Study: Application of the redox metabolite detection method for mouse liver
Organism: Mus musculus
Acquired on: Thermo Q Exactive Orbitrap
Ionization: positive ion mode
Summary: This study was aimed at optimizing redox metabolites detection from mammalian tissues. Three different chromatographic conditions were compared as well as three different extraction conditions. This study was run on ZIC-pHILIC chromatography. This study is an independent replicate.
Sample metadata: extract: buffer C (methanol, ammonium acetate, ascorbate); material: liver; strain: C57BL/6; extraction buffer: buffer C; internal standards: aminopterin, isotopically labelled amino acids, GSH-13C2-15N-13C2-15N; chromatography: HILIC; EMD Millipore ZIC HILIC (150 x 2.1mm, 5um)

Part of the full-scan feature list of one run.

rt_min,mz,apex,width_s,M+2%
5.98,610.183,8.7e4,16,-
5.98,373.061,8.6e4,16,-
5.98,74.060,7.2e4,10,-
5.98,112.050,6.6e4,12,-
5.98,408.148,6.2e4,21,-
6.00,137.041,2.3e5,16,-
6.00,188.092,1.7e5,13,-
6.00,292.066,8.9e4,21,-
6.00,403.066,7.9e4,9,-
6.00,205.086,7.7e4,33,-
6.00,137.003,7.6e4,13,-
6.03,381.085,1.4e5,22,-
6.03,371.315,1.2e5,314,-
6.03,92.110,8.3e4,13,-
6.08,195.101,7.8e4,31,-
6.08,91.770,6.4e4,12,-
6.08,519.114,6.3e4,12,-
6.08,236.222,6.2e4,107,-
6.10,497.133,1.7e5,18,-
6.10,708.487,8.3e4,34,-
6.13,473.178,1.7e5,15,-
6.13,166.097,6.9e4,29,-
6.13,234.185,5.8e4,120,-
6.13,209.154,5.6e4,107,-
6.13,684.201,4.9e4,33,-
6.15,159.092,1.4e5,18,-
6.15,176.139,1.3e5,25,-
6.15,252.997,1.2e5,81,-
6.15,322.295,9.4e4,219,-
6.15,132.081,8.8e4,13,-
6.15,664.462,7.5e4,139,-
6.15,236.059,6.9e4,19,-
6.15,265.180,5.6e4,19,-
6.15,421.322,5.2e4,19,-
6.15,288.191,4.9e4,16,-
6.18,438.378,1.2e5,42,-
6.18,212.072,1.1e5,12,-
6.18,325.143,1.1e5,21,-
6.18,327.252,9.6e4,27,-
6.18,237.196,9.3e4,101,-
6.18,233.051,9.0e4,13,-
6.18,253.129,7.9e4,13,-
6.18,761.585,7.3e4,21,-
6.18,171.100,6.9e4,13,-
6.18,148.025,6.6e4,78,-
6.18,192.168,6.5e4,9,-
6.18,365.228,6.2e4,12,-
6.18,808.579,6.1e4,9,-
6.18,214.253,5.2e4,15,-
6.20,399.250,2.3e5,337,-
6.20,144.081,1.0e5,10,-
6.20,261.242,9.6e4,356,-
6.20,249.146,8.3e4,16,-
6.20,312.362,5.6e4,27,-
6.20,190.084,5.3e4,7,-
6.22,146.060,1.9e5,13,-
6.22,192.050,1.5e5,28,-
6.22,102.055,1.5e5,30,-
6.22,199.169,1.0e5,197,-
6.22,147.076,9.5e4,12,-
6.22,358.980,8.0e4,27,-
6.22,380.241,6.0e4,125,-
6.22,787.601,5.6e4,15,-
6.22,214.180,4.8e4,101,-
6.25,171.076,2.9e5,15,-
6.25,129.066,2.3e5,16,-
6.25,249.061,1.8e5,24,-
6.25,227.079,1.1e5,15,-
6.25,226.081,9.6e4,44,-
6.25,243.053,9.5e4,9,-
6.25,312.167,6.7e4,90,-
6.25,327.078,6.2e4,78,-
6.25,142.123,6.0e4,54,-
6.25,570.457,5.5e4,41,-
6.25,157.170,4.5e4,45,-
6.27,240.096,2.4e5,27,-
6.27,227.043,1.5e5,15,-
6.27,84.044,1.3e5,19,-
6.27,465.376,8.3e4,29,-
6.27,207.057,7.9e4,15,-
6.27,460.269,7.6e4,56,-
6.27,161.092,7.6e4,22,-
6.27,121.040,7.0e4,21,-
6.27,380.337,6.8e4,24,-
6.27,399.346,6.7e4,162,-
6.27,533.387,5.8e4,21,-
6.27,289.273,4.9e4,44,-
6.27,374.063,4.9e4,53,-
6.27,261.121,4.9e4,78,-
6.27,432.238,4.9e4,122,-
6.27,236.113,4.2e4,7,-
6.30,170.970,1.2e5,15,-
6.30,403.305,7.8e4,143,-
6.30,415.211,7.1e4,133,-
6.30,493.350,7.1e4,15,-
6.30,252.123,4.2e4,69,-
6.32,114.055,6.3e4,20,-
6.32,141.091,4.1e4,148,-
6.32,278.269,4.1e4,60,-
6.32,179.064,3.8e4,68,-
6.35,492.405,1.2e5,108,-
6.35,408.368,5.1e4,30,-
6.35,489.361,2.9e4,17,-
6.35,170.118,2.9e4,9,-
6.37,203.103,1.5e5,21,-
6.37,294.227,6.1e4,26,-
6.37,362.218,5.5e4,18,-
6.37,253.180,3.6e4,27,-
6.37,237.170,3.2e4,87,-
6.40,318.191,1.3e5,18,-
6.40,119.086,1.1e5,36,-
6.40,408.272,9.6e4,45,-
6.40,232.154,5.5e4,9,-
6.40,342.212,4.9e4,18,-
6.40,240.078,4.1e4,29,-
6.40,222.113,3.9e4,14,-
6.40,930.845,3.8e4,53,-
6.40,360.977,3.0e4,29,-
6.40,75.094,2.8e4,30,-
6.40,155.118,2.5e4,23,-
6.43,316.175,1.8e5,20,-
6.43,176.128,8.8e4,20,-
6.43,236.998,7.8e4,47,-
6.43,205.082,3.9e4,36,-
6.43,357.283,3.8e4,38,-
6.43,332.999,3.5e4,57,-
6.43,174.112,3.3e4,29,-
6.43,138.091,2.8e4,35,-
6.45,144.927,7.8e4,71,-
6.45,573.491,6.7e4,133,-
6.45,656.581,4.5e4,80,-
6.45,126.066,3.3e4,23,-
6.45,556.441,3.3e4,60,-
6.45,280.162,3.0e4,44,-
6.45,758.219,2.9e4,29,-
6.48,187.097,3.1e4,12,-
6.48,258.108,2.9e4,14,-
6.48,152.071,2.8e4,21,-
6.48,282.048,2.8e4,14,-
6.48,119.016,2.7e4,9,-
6.50,201.087,1.8e5,18,-
6.50,319.136,1.7e5,17,-
6.50,295.128,1.5e5,18,-
6.50,146.081,1.1e5,17,-
6.50,128.071,7.5e4,24,-
6.50,138.051,6.6e4,14,-
6.50,138.061,6.4e4,17,-
6.50,186.076,4.8e4,48,-
6.50,306.300,3.8e4,35,-
6.50,209.019,3.8e4,6,-
6.50,169.086,2.7e4,11,-
6.53,218.113,1.7e5,18,-
6.53,222.097,5.0e4,48,-
6.53,113.000,4.8e4,14,-
6.53,178.035,4.5e4,102,-
6.53,557.246,2.7e4,35,-
6.53,214.191,2.6e4,41,-
6.55,244.092,1.7e5,20,-
6.55,112.051,1.6e5,21,-
6.55,111.055,1.5e5,17,-
6.55,159.076,1.5e5,20,-
6.55,204.087,1.4e5,62,-
6.55,266.074,1.4e5,24,-
6.55,838.163,1.3e5,21,-
6.55,306.191,7.8e4,20,-
6.55,138.060,5.5e4,18,-
6.55,158.058,4.6e4,17,-
6.55,184.181,4.0e4,62,-
6.55,291.253,3.8e4,75,-
6.55,168.123,3.7e4,95,-
6.55,157.054,3.7e4,11,-
6.55,364.136,3.2e4,63,-
6.55,385.256,2.9e4,21,-
6.55,411.179,2.9e4,12,-
6.55,116.071,2.8e4,36,-
6.58,275.159,7.1e4,14,-
6.58,156.138,5.1e4,145,-
6.58,187.037,4.6e4,15,-
6.58,233.174,3.5e4,66,-
6.58,198.113,2.9e4,26,-
6.58,326.378,2.9e4,57,-
6.58,220.178,2.5e4,18,-
6.58,439.382,2.4e4,26,-
6.60,191.103,1.4e5,26,-
6.63,217.068,4.6e4,24,-
6.63,144.987,2.8e4,21,-
6.65,205.118,1.7e5,18,-
6.65,245.161,1.2e5,21,-
6.65,150.113,5.5e4,96,-
6.65,269.113,4.2e4,32,-
6.65,178.152,4.1e4,92,-
6.65,217.107,3.0e4,32,-
6.65,195.061,2.9e4,18,-
6.65,135.081,2.6e4,9,-
6.65,334.338,2.5e4,17,-
6.68,196.980,7.6e4,32,-
6.68,322.187,5.5e4,23,-
6.68,220.182,3.3e4,23,-
6.68,173.092,3.1e4,38,-
6.68,232.154,2.8e4,18,-
6.70,174.998,2.6e5,27,-
6.70,451.007,8.0e4,24,-
6.70,162.112,4.3e4,27,-
6.70,256.175,2.5e4,14,-
6.70,298.097,2.5e4,26,-
6.73,224.113,6.6e4,42,-
6.73,185.165,6.4e4,38,-
6.73,246.095,4.5e4,44,-
6.73,340.971,4.0e4,30,-
6.73,549.413,3.2e4,18,-
6.73,123.080,2.9e4,27,-
6.73,155.154,2.8e4,36,-
6.73,352.123,2.7e4,11,-
6.75,229.154,8.8e4,21,-
6.75,360.201,5.3e4,14,-
6.75,283.125,5.2e4,17,-
6.75,520.436,4.0e4,62,-
6.75,294.181,2.8e4,18,-
6.75,244.933,2.6e4,9,-
6.75,190.972,2.5e4,24,-
6.78,187.108,1.7e5,26,-
6.78,197.005,1.5e5,15,-
6.78,367.143,1.2e5,18,-
6.78,521.381,7.0e4,51,-
6.78,220.118,4.5e4,18,-
6.78,263.069,4.3e4,17,-
6.78,303.082,3.9e4,17,-
6.78,355.116,3.1e4,11,-
6.78,251.070,2.6e4,11,-
6.78,127.075,2.4e4,18,-
6.80,123.117,3.3e4,68,-
6.80,306.118,2.4e4,9,-
6.83,175.023,2.1e5,20,-
6.83,282.083,1.2e5,17,-
6.83,218.987,7.6e4,15,-
6.83,267.058,6.8e4,20,-
6.83,153.041,6.3e4,21,-
6.83,364.342,3.5e4,68,-
6.85,188.128,1.8e5,21,-
6.85,172.133,7.8e4,152,-
6.85,314.160,4.0e4,26,-
6.85,194.048,3.5e4,24,-
6.85,362.211,2.9e4,47,-
6.88,117.102,5.5e4,110,-
6.88,292.175,4.5e4,33,-
6.88,188.103,4.3e4,14,-
6.88,170.165,4.0e4,89,-
6.88,685.202,2.6e4,14,-
6.88,509.324,2.5e4,12,-
6.90,185.117,3.6e4,27,-
6.90,388.393,3.0e4,35,-
6.90,118.069,2.8e4,17,-
6.90,449.294,2.6e4,14,-
6.90,168.946,2.4e4,30,-
6.93,234.982,2.6e4,32,-
6.95,197.053,1.0e5,20,-
6.95,533.387,3.8e4,24,-
6.95,252.159,3.7e4,60,-
6.95,81.045,3.3e4,45,-
6.95,198.124,3.2e4,15,-
6.95,198.113,3.0e4,29,-
6.95,268.014,2.9e4,18,-
6.95,288.228,2.7e4,14,-
6.95,273.048,2.7e4,11,-
6.95,496.421,2.6e4,12,-
6.95,226.097,2.6e4,42,-
6.98,244.079,2.4e5,29,-
6.98,304.102,2.3e5,20,-
6.98,158.045,1.4e5,18,-
6.98,160.097,1.3e5,23,-
6.98,192.074,8.7e4,18,-
6.98,257.074,8.5e4,18,-
6.98,376.059,4.5e4,23,-
6.98,260.053,3.1e4,29,-
6.98,170.118,2.9e4,27,-
6.98,173.056,2.6e4,15,-
7.00,221.074,3.6e4,32,-
7.00,216.123,3.4e4,33,-
7.00,456.163,3.3e4,9,-
7.00,850.783,2.9e4,17,-
7.00,489.360,2.5e4,8,-
7.00,125.090,2.4e4,14,-
7.03,118.090,5.1e4,12,-
7.03,84.081,3.2e4,14,-
7.03,612.181,3.1e4,21,-
7.05,162.050,2.4e5,20,-
7.05,124.100,1.9e5,18,-
7.05,177.087,9.3e4,18,-
7.05,118.082,6.2e4,23,-
7.05,171.090,4.0e4,21,-
7.05,151.112,3.8e4,99,-
7.05,203.103,2.6e4,12,-
7.05,308.007,2.5e4,8,-
7.08,217.118,1.3e5,26,-
7.08,202.043,9.7e4,20,-
7.08,390.076,9.3e4,17,-
7.08,588.447,7.7e4,21,-
7.08,168.066,4.3e4,14,-
7.08,129.102,4.0e4,18,-
7.08,535.265,2.9e4,33,-
7.08,217.107,2.8e4,12,-
7.08,238.180,2.6e4,26,-
7.08,174.112,2.5e4,18,-
7.10,188.054,1.1e5,36,-
7.10,616.478,6.4e4,18,-
7.10,301.111,4.9e4,14,-
7.10,304.157,3.0e4,12,-
7.10,230.006,3.0e4,17,-
7.10,193.159,2.8e4,27,-
7.10,665.465,2.6e4,15,-
7.10,125.096,2.5e4,18,-
7.10,106.086,2.5e4,14,-
7.10,197.154,2.5e4,17,-
7.13,176.092,1.2e5,15,-
7.13,77.091,5.3e4,15,-
7.13,237.052,4.2e4,18,-
7.13,85.028,2.7e4,14,-
7.13,314.138,2.6e4,11,-
7.13,298.097,2.4e4,15,-
7.15,227.114,1.5e5,20,-
7.15,288.203,1.3e5,26,-
7.15,238.086,4.0e4,15,-
7.15,405.300,2.4e4,14,-
7.18,332.170,8.0e4,17,-
7.18,256.048,4.8e4,32,-
7.18,147.047,4.1e4,15,-
7.18,217.155,4.1e4,18,-
7.18,305.120,4.0e4,12,-
7.18,162.998,3.5e4,63,-
7.18,143.040,3.4e4,89,-
7.18,306.300,2.9e4,24,-
7.18,287.221,2.5e4,32,-
7.20,152.057,2.4e5,21,-
7.20,439.101,8.2e4,15,-
7.20,852.109,5.4e4,15,-
7.20,244.094,4.0e4,15,-
7.20,807.572,3.8e4,21,-
7.20,164.074,2.9e4,11,-
7.20,142.086,2.8e4,11,-
7.20,317.149,2.4e4,23,-
7.23,808.146,2.5e5,17,-
7.23,830.128,1.2e5,15,-
7.23,322.054,1.1e5,21,-
7.23,276.144,6.8e4,17,-
7.23,263.076,4.1e4,29,-
7.23,87.350,2.6e4,9,-
7.25,280.162,3.7e4,41,-
7.25,158.100,3.6e4,26,-
7.25,87.351,3.0e4,11,-
7.25,376.150,2.5e4,12,-
7.28,348.069,1.5e5,20,-
7.28,116.065,1.1e5,20,-
7.28,824.149,5.3e4,17,-
7.28,457.112,4.2e4,20,-
7.28,270.217,4.0e4,87,-
7.28,150.998,2.7e4,9,-
7.31,230.027,1.6e5,26,-
7.31,310.113,1.6e5,20,-
7.31,253.103,8.4e4,21,-
7.31,310.176,7.6e4,18,-
7.31,218.139,6.9e4,21,-
7.31,147.076,5.2e4,32,-
7.31,256.263,4.6e4,143,-
7.31,220.118,4.1e4,24,-
7.31,186.149,3.8e4,89,-
7.31,404.236,3.3e4,66,-
7.31,170.118,3.0e4,42,-
7.31,580.322,3.0e4,24,-
7.31,289.139,2.6e4,9,-
7.33,262.091,2.2e5,21,-
7.33,116.066,1.8e5,11,-
7.33,260.197,8.7e4,18,-
7.33,190.050,4.4e4,93,-
7.33,157.170,3.4e4,45,-
7.33,506.347,3.0e4,12,-
7.33,156.102,2.9e4,24,-
7.33,123.080,2.6e4,12,-
7.36,182.190,8.5e4,62,-
7.36,251.070,5.2e4,44,-
7.36,278.065,5.0e4,17,-
7.36,252.009,3.9e4,24,-
7.36,225.196,3.8e4,53,-
7.36,758.220,3.1e4,38,-
7.36,176.128,3.1e4,15,-
7.36,173.154,2.9e4,51,-
7.38,116.074,1.6e5,18,-
7.38,190.035,1.4e5,24,-
7.38,208.045,1.0e5,27,-
7.38,90.091,6.3e4,27,-
7.38,333.098,4.3e4,20,-
7.38,91.054,3.1e4,30,-
7.38,240.078,2.7e4,30,-
7.41,225.072,1.6e5,23,-
7.41,155.043,1.3e5,20,-
7.41,192.123,1.2e5,18,-
7.41,160.034,1.0e5,20,-
7.41,90.055,9.5e4,20,-
7.41,632.074,6.1e4,12,-
7.41,144.029,6.0e4,21,-
7.41,234.043,5.8e4,62,-
